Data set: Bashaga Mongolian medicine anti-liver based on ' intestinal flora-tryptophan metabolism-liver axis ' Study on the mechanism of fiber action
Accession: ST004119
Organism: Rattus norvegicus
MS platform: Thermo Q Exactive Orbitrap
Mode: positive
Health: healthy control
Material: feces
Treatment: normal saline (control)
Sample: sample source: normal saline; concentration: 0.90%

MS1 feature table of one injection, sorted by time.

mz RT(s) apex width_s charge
158.097 187 1.7e6 11 -
285.181 187 1.7e6 11 -
429.297 187 1.5e6 19 -
248.165 187 1.0e6 8 -
173.540 187 1.0e6 8 -
302.208 187 9.7e5 17 -
325.156 187 8.0e5 13 -
316.223 187 7.7e5 8 -
268.166 187 7.3e5 21 -
342.203 187 7.0e5 11 -
355.223 187 6.9e5 13 -
289.119 187 6.7e5 13 -
323.197 187 6.2e5 13 -
289.155 187 6.1e5 17 -
347.197 187 5.6e5 9 -
312.192 187 5.2e5 15 -
171.523 187 4.9e5 8 -
236.165 187 4.8e5 11 -
211.170 187 4.7e5 11 -
338.197 187 4.5e5 23 -
345.098 187 4.3e5 8 -
338.208 187 3.8e5 15 -
261.086 187 3.3e5 11 -
353.207 187 3.1e5 17 -
317.150 187 3.0e5 32 -
361.176 187 2.7e5 15 -
319.129 187 2.4e5 26 -
392.219 187 2.4e5 21 -
222.077 189 1.9e6 11 -
152.995 189 1.6e6 68 -
239.103 189 1.5e6 9 -
225.149 189 1.3e6 13 -
207.138 189 1.1e6 11 -
131.157 189 9.7e5 6 -
178.050 189 8.5e5 11 -
439.187 189 6.1e5 8 -
363.217 189 6.0e5 11 -
308.223 189 5.2e5 8 -
380.218 189 4.6e5 17 -
189.128 189 3.9e5 38 -
